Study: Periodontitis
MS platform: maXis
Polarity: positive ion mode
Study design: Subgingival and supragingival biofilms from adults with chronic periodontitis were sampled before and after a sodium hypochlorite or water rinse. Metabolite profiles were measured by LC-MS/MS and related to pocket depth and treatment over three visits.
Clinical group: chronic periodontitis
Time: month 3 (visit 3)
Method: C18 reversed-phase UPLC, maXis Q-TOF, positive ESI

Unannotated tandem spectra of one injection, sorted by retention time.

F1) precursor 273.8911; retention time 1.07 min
134.940   179;
158.932   105;
162.939   111;
180.951   146;
194.908   103;
198.932   492;
212.922   111;
214.915   105;
216.944   323;
224.893   145;
232.937   105;
234.953   999;
235.949   197;
250.936   101;
252.926   132;
252.960   180;
257.964   202;
269.921   124

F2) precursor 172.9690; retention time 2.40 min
97.959   230;
106.964   448;
115.969   300;
116.931   338;
124.974   462;
125.987   150;
130.010   124;
133.980   999;
134.942   660;
136.944   133;
138.953   369;
142.985   558;
145.954   207;
152.954   576;
153.953   133;
156.963   351;
170.963   214;
172.972   314

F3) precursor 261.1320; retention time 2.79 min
124.976   47;
133.978   40;
142.985   51;
180.946   62;
194.913   37;
198.931   138;
216.942   95;
217.932   38;
226.924   80;
230.932   46;
234.954   175;
235.949   43;
236.945   79;
244.935   148;
248.944   33;
252.960   72;
254.959   47;
261.132   999

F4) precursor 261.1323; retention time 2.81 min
115.967   73;
133.979   150;
162.938   54;
182.935   63;
182.979   66;
194.906   77;
198.930   158;
200.933   55;
216.943   87;
218.944   76;
226.928   82;
229.913   62;
230.932   107;
234.950   191;
235.952   114;
236.943   93;
244.935   292;
261.132   999

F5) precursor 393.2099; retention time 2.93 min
260.915   93;
270.916   70;
305.893   70;
312.819   69;
318.870   69;
328.876   128;
331.868   97;
335.880   75;
336.872   135;
354.882   236;
358.876   80;
359.887   90;
363.987   71;
366.862   157;
372.893   94;
377.900   115;
378.900   80;
393.212   999

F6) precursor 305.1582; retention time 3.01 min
215.886   38;
227.883   88;
228.889   35;
237.880   116;
242.902   39;
245.895   150;
246.892   57;
255.886   40;
260.918   74;
261.916   55;
263.906   275;
265.912   34;
269.923   60;
281.915   69;
283.902   37;
286.920   46;
300.929   39;
305.158   999

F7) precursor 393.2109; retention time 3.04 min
129.103   150;
130.104   52;
141.101   55;
147.113   102;
157.097   118;
170.103   51;
185.091   87;
185.166   500;
186.169   60;
201.125   111;
213.159   231;
226.120   74;
246.181   54;
284.128   68;
309.153   83;
328.162   51;
391.230   89;
393.211   999

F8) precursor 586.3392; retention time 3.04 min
130.090   65;
185.164   281;
185.195   72;
186.168   64;
213.161   144;
246.184   88;
327.198   58;
344.253   55;
454.795   57;
462.284   181;
480.270   56;
481.263   61;
483.795   63;
489.450   60;
519.430   55;
564.414   69;
584.813   82;
586.336   999

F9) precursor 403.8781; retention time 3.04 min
185.165   209;
238.867   90;
297.902   93;
300.917   104;
303.866   85;
336.843   89;
336.880   111;
357.232   111;
357.867   137;
359.870   153;
372.955   115;
380.901   111;
381.873   97;
383.194   93;
389.196   89;
397.875   89;
398.209   104;
403.876   999

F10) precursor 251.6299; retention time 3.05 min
140.922   127;
167.916   115;
172.967   103;
186.916   118;
195.909   123;
198.931   325;
199.927   122;
200.950   323;
213.925   107;
216.941   476;
219.942   119;
221.926   125;
226.952   134;
230.926   129;
234.952   999;
235.953   140;
236.948   241;
240.113   142

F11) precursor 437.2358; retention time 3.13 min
120.066   95;
129.102   159;
130.088   99;
183.141   101;
323.886   136;
332.867   101;
342.844   191;
350.877   137;
351.869   95;
360.864   133;
366.863   123;
368.884   129;
369.891   137;
378.872   338;
379.879   166;
396.833   128;
396.884   250;
437.234   999

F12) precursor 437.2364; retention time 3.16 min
120.065   207;
129.100   35;
209.140   46;
237.135   100;
251.157   39;
306.353   34;
316.704   34;
332.869   51;
360.147   36;
360.854   42;
378.378   35;
378.869   80;
396.876   65;
400.160   36;
414.894   111;
416.858   35;
431.905   37;
437.235   999

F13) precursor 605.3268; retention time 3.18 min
129.106   70;
131.081   61;
159.076   69;
209.108   116;
209.141   81;
220.103   99;
221.109   69;
227.103   65;
237.135   228;
251.146   73;
350.223   104;
353.200   71;
428.861   68;
484.239   74;
506.471   61;
578.295   65;
603.311   79;
605.328   999

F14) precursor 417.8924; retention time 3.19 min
196.937   408;
255.091   420;
265.868   457;
313.699   469;
329.903   999;
336.989   426;
339.194   670;
349.182   816;
357.854   439;
376.388   500;
378.184   475;
378.304   432;
383.841   706;
393.857   706;
407.200   444;
410.869   615;
414.807   444;
415.252   859

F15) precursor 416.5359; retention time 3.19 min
110.071   999;
223.151   575;
266.161   551;
330.164   406;
342.141   521;
349.176   793;
350.185   636;
351.876   678;
356.150   406;
359.870   648;
360.199   436;
365.183   412;
369.383   569;
375.860   890;
376.700   412;
385.185   412;
402.201   478;
408.231   503

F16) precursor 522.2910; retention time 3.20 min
185.167   680;
186.169   126;
194.134   192;
213.160   342;
244.129   137;
284.122   159;
300.191   300;
301.147   130;
326.146   125;
372.697   393;
373.197   215;
416.220   301;
416.712   133;
498.481   130;
507.499   155;
513.290   146;
513.784   300;
522.288   999

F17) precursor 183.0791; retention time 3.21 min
101.955   62;
106.964   49;
115.968   86;
124.974   107;
125.986   57;
133.980   253;
134.980   72;
139.052   86;
141.959   102;
142.984   73;
143.963   49;
152.955   82;
154.959   51;
161.064   217;
163.026   85;
163.968   142;
172.968   225;
183.079   999

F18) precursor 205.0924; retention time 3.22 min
125.986   87;
128.942   82;
139.052   130;
145.021   109;
163.035   94;
163.964   72;
164.973   131;
166.954   118;
174.986   125;
182.955   81;
182.984   91;
183.955   73;
184.967   132;
192.963   86;
193.962   72;
200.956   123;
201.962   79;
205.092   999

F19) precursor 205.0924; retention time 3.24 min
100.991   72;
125.988   82;
126.049   82;
138.965   166;
139.052   139;
145.021   111;
145.937   78;
156.978   134;
161.068   78;
161.955   72;
164.974   71;
165.981   71;
166.959   90;
178.934   74;
183.074   162;
184.972   156;
189.957   74;
205.093   999

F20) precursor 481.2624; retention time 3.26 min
182.932   31;
213.102   34;
235.117   32;
308.347   33;
328.379   31;
346.793   36;
380.179   32;
386.185   37;
387.363   42;
400.908   38;
418.856   38;
455.102   43;
456.265   32;
475.954   37;
478.795   38;
479.226   34;
479.587   32;
481.262   999

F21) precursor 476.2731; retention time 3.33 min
46.970   575;
257.109   726;
293.899   622;
349.363   584;
354.789   613;
380.105   641;
380.853   999;
384.116   584;
396.860   575;
398.867   650;
402.426   631;
408.870   999;
417.168   575;
419.855   641;
442.317   650;
446.833   773;
458.093   603;
459.279   914

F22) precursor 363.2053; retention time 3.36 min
110.072   999;
141.067   271;
156.079   739;
157.099   237;
157.133   220;
166.063   368;
171.150   679;
186.090   477;
199.144   695;
200.142   275;
209.105   359;
228.134   532;
257.127   239;
266.164   388;
299.209   269;
319.135   467;
327.205   950;
338.921   268

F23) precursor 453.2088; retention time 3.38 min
200.089   58;
228.072   52;
297.861   44;
301.921   52;
341.245   49;
356.196   49;
374.913   47;
378.835   47;
398.822   56;
409.174   45;
414.860   88;
416.861   47;
423.229   61;
432.151   46;
434.874   71;
435.169   60;
451.229   44;
453.212   999

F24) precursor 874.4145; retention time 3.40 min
171.076   85;
173.054   83;
189.091   125;
213.086   301;
269.193   111;
274.099   103;
284.127   260;
286.141   111;
314.137   89;
355.164   139;
383.189   146;
401.205   429;
402.216   234;
439.220   93;
494.182   107;
502.244   94;
616.712   95;
874.414   999

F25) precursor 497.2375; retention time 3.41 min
129.105   133;
171.148   141;
232.940   87;
233.072   88;
251.087   108;
271.072   92;
277.098   175;
321.118   133;
365.152   104;
380.866   81;
396.362   90;
409.172   77;
411.836   84;
427.225   83;
453.204   578;
454.206   157;
494.664   150;
497.236   999

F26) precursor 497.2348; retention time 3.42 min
108.129   74;
110.072   86;
171.114   75;
185.086   89;
201.126   86;
233.064   71;
259.085   80;
277.096   76;
360.872   63;
365.148   76;
396.326   76;
396.786   66;
422.277   65;
438.143   67;
453.200   301;
454.208   114;
479.271   74;
497.234   999

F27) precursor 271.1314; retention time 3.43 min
60.036   80;
139.057   98;
140.933   102;
158.929   143;
161.067   124;
172.966   90;
206.906   158;
207.062   115;
212.931   86;
218.110   85;
230.893   87;
233.070   124;
234.932   102;
239.116   95;
245.939   131;
249.122   154;
252.086   94;
271.133   999

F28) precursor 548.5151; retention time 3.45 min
102.057   68;
133.084   114;
159.091   115;
177.112   57;
219.101   67;
283.145   75;
318.161   60;
387.199   58;
451.190   92;
481.261   999;
482.267   224;
483.271   58;
484.264   61;
500.286   98;
503.244   73;
504.256   75;
519.573   78;
544.300   68

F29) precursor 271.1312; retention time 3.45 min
140.959   81;
145.018   121;
183.074   134;
189.041   102;
192.908   83;
205.086   116;
218.107   85;
219.078   109;
227.107   95;
229.940   85;
232.934   140;
233.067   145;
244.935   85;
251.908   131;
256.922   82;
258.907   128;
262.159   82;
271.130   999

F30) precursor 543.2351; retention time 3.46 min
189.042   170;
207.059   109;
233.072   278;
251.081   111;
277.098   197;
321.118   131;
350.858   112;
392.842   117;
409.170   150;
411.836   150;
419.837   121;
446.864   118;
453.202   126;
464.876   167;
497.228   999;
498.231   353;
507.499   117;
541.264   704

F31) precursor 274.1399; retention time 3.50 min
154.067   92;
158.924   82;
162.945   69;
198.929   252;
214.921   95;
216.941   326;
217.935   100;
232.931   105;
233.068   106;
234.951   911;
235.950   106;
252.962   172;
257.968   446;
263.105   77;
269.916   94;
271.127   82;
272.134   309;
274.139   999

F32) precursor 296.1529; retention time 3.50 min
158.928   62;
186.927   105;
207.054   52;
214.920   78;
215.918   63;
224.890   57;
232.929   129;
239.238   93;
250.945   113;
251.922   51;
257.251   61;
258.095   51;
260.916   73;
278.930   57;
284.119   52;
293.141   81;
294.147   84;
296.153   999

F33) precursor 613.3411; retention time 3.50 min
79.894   23;
253.920   25;
279.180   27;
293.678   24;
359.170   27;
418.855   26;
450.915   25;
461.346   24;
474.094   28;
480.520   30;
519.652   24;
520.255   24;
529.446   27;
544.740   25;
555.210   26;
569.186   25;
572.441   24;
613.339   999

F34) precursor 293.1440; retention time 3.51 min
158.064   90;
162.077   87;
183.075   113;
196.084   85;
206.906   83;
227.105   111;
231.938   87;
233.074   87;
249.110   126;
251.076   84;
251.910   202;
257.965   105;
260.915   137;
271.124   129;
272.934   100;
275.913   100;
277.097   128;
293.143   999

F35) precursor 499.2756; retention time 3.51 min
110.071   446;
133.086   705;
175.101   504;
177.110   999;
199.106   465;
221.141   872;
223.166   490;
237.132   588;
265.163   818;
397.251   392;
415.251   548;
444.457   353;
449.246   490;
453.189   411;
476.264   338;
493.934   465;
497.234   436;
497.498   392

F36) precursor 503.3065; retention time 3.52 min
110.074   131;
129.105   159;
133.087   698;
177.114   386;
201.123   87;
221.140   327;
237.127   128;
268.118   91;
378.312   92;
393.457   85;
450.165   91;
455.290   89;
459.287   190;
462.828   102;
500.774   94;
501.276   151;
501.775   99;
503.306   999

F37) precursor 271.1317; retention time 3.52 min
139.051   39;
145.017   57;
152.060   38;
161.064   83;
174.076   32;
183.077   148;
189.045   39;
205.095   40;
207.057   42;
218.099   37;
227.109   34;
232.930   28;
233.071   89;
235.099   33;
251.081   42;
252.927   31;
260.907   33;
271.132   999

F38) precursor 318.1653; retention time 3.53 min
120.079   57;
121.116   42;
166.085   51;
232.939   68;
240.897   46;
241.941   41;
246.903   41;
258.909   76;
260.904   45;
269.919   98;
276.085   49;
276.932   51;
300.930   47;
305.877   43;
311.973   45;
315.667   55;
316.149   61;
318.167   999

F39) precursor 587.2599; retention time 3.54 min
153.071   71;
177.109   65;
193.097   64;
233.068   84;
251.082   78;
297.144   65;
432.328   72;
432.783   65;
464.822   73;
477.474   64;
482.143   77;
491.428   72;
497.228   84;
522.813   82;
541.249   246;
559.305   70;
568.722   66;
585.290   999

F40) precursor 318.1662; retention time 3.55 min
120.082   62;
166.086   42;
180.949   55;
241.943   53;
245.786   39;
262.915   62;
269.923   50;
271.921   42;
276.917   58;
282.923   78;
290.897   77;
291.902   39;
294.190   41;
295.193   41;
296.147   39;
299.892   43;
316.159   45;
318.166   999

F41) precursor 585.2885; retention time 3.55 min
203.135   84;
233.070   104;
237.100   67;
458.460   65;
465.876   96;
500.231   61;
506.781   61;
514.448   65;
519.390   62;
525.430   66;
533.282   79;
536.492   78;
541.259   87;
546.009   65;
575.753   62;
582.635   95;
583.303   179;
585.288   999

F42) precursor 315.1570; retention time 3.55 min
120.080   258;
174.077   124;
189.041   176;
218.098   199;
231.911   159;
244.085   130;
258.906   161;
268.257   134;
270.179   132;
276.913   270;
281.918   170;
282.927   132;
292.973   128;
294.147   172;
294.919   312;
303.114   153;
312.932   218;
315.157   999

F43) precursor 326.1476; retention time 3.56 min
145.019   112;
156.025   49;
189.044   72;
207.058   81;
227.884   74;
233.070   119;
245.776   55;
251.080   99;
263.906   99;
267.268   78;
281.922   60;
300.907   74;
304.136   999;
305.144   185;
306.138   55;
308.149   51;
309.183   52;
321.122   72

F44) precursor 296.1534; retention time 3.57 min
133.083   21;
140.924   18;
158.927   18;
186.923   38;
191.929   17;
199.145   17;
214.917   28;
232.930   46;
250.943   28;
251.086   29;
258.901   20;
270.922   16;
278.101   21;
278.911   17;
282.904   18;
293.150   28;
294.145   65;
296.153   999

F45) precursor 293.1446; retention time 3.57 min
98.039   35;
117.041   31;
152.061   51;
183.078   72;
188.078   34;
189.046   76;
205.090   44;
212.922   42;
227.105   36;
228.926   46;
233.072   73;
251.082   34;
269.919   51;
271.133   80;
277.095   79;
277.912   56;
290.899   32;
293.144   999

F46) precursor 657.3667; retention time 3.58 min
129.103   18;
421.844   18;
459.840   20;
474.038   21;
475.212   20;
529.792   19;
563.243   24;
590.239   19;
594.222   20;
595.813   22;
617.996   18;
627.250   22;
632.496   20;
654.108   21;
654.866   26;
654.935   19;
655.340   22;
657.366   999

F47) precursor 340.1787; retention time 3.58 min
181.110   64;
243.925   65;
253.917   63;
259.897   68;
263.094   68;
266.125   63;
269.918   99;
272.886   62;
278.913   88;
290.239   61;
290.896   114;
299.903   57;
311.221   75;
314.926   76;
317.223   63;
320.890   80;
337.671   116;
340.179   999

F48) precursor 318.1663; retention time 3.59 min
205.097   9;
230.934   14;
232.938   20;
259.016   7;
262.739   7;
269.918   9;
270.918   8;
272.914   8;
278.104   9;
281.073   7;
300.901   7;
300.930   7;
301.921   7;
308.903   10;
315.153   11;
315.659   47;
316.158   27;
318.166   999

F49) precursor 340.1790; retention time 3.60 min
186.926   35;
243.962   31;
256.093   34;
276.965   31;
296.914   35;
297.326   36;
299.896   42;
301.921   32;
305.897   30;
309.162   32;
310.885   38;
314.928   34;
315.375   46;
323.371   32;
326.907   35;
329.891   30;
334.879   32;
340.179   999

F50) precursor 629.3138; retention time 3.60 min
110.072   66;
169.057   77;
201.110   70;
237.121   97;
321.114   70;
356.180   88;
359.857   89;
483.713   75;
515.244   100;
550.838   92;
565.752   86;
574.737   80;
591.240   112;
601.633   78;
606.746   78;
626.288   84;
627.799   134;
629.313   999

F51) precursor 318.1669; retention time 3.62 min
152.059   11;
177.113   24;
180.948   14;
232.940   9;
239.093   13;
242.904   12;
251.950   11;
266.894   9;
269.923   19;
271.924   17;
279.886   10;
281.070   10;
301.911   10;
315.161   25;
315.658   33;
315.894   12;
316.666   17;
318.166   999

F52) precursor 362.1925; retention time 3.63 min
158.046   51;
286.784   74;
287.146   51;
290.917   56;
296.243   52;
300.888   68;
309.882   52;
311.886   74;
316.386   57;
323.886   71;
328.882   73;
329.888   68;
330.392   65;
337.380   57;
338.899   149;
359.685   79;
359.891   57;
362.192   999

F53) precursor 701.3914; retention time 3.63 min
129.107   38;
216.105   53;
401.928   50;
472.723   41;
477.830   40;
502.822   42;
503.987   39;
535.827   39;
569.182   40;
569.215   39;
623.274   37;
632.116   41;
676.741   38;
681.794   38;
692.287   39;
697.359   38;
698.039   61;
701.390   999

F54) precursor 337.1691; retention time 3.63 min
189.044   69;
205.092   80;
218.098   89;
240.113   64;
258.901   61;
262.129   77;
276.909   210;
277.098   92;
290.898   91;
294.917   367;
299.923   70;
311.221   86;
312.930   183;
314.932   76;
315.154   150;
315.659   75;
317.936   155;
337.170   999

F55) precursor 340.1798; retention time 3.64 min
198.842   7;
206.083   7;
251.086   9;
260.921   7;
264.874   7;
267.922   7;
272.128   7;
278.098   7;
286.158   7;
296.920   18;
298.074   7;
314.930   12;
315.660   9;
337.166   11;
337.671   31;
338.172   23;
338.678   10;
340.180   999

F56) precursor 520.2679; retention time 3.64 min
110.071   163;
120.082   318;
129.102   274;
143.118   160;
157.060   339;
175.073   428;
203.066   333;
209.103   331;
240.139   119;
251.155   109;
260.095   152;
379.188   108;
490.921   121;
512.789   110;
514.262   268;
514.603   186;
514.929   224;
520.267   999

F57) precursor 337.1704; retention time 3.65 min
174.071   76;
189.047   73;
207.055   66;
233.071   76;
251.082   65;
276.910   144;
290.903   73;
291.932   59;
293.149   82;
294.918   228;
295.921   88;
296.916   72;
312.931   106;
313.933   65;
315.161   66;
329.186   90;
330.932   76;
337.172   999

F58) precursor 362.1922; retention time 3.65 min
120.085   44;
203.082   37;
263.878   37;
290.893   95;
291.891   59;
293.791   43;
299.902   70;
304.959   40;
305.867   47;
323.870   40;
327.875   45;
329.880   37;
330.883   62;
338.379   37;
340.155   51;
348.940   41;
352.676   44;
362.191   999

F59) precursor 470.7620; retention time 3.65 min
110.075   180;
120.081   999;
121.083   203;
147.114   225;
181.100   164;
199.108   106;
207.114   247;
233.166   803;
234.172   207;
248.160   182;
261.160   460;
282.147   139;
318.172   124;
349.210   189;
446.260   426;
461.759   285;
462.255   155;
470.761   798

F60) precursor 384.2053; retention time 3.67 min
232.933   64;
273.856   76;
284.334   64;
288.896   71;
291.172   67;
297.899   98;
309.935   69;
320.876   92;
327.181   78;
331.207   92;
338.886   76;
344.862   64;
354.877   79;
359.378   73;
364.910   108;
381.191   113;
382.185   73;
384.205   999
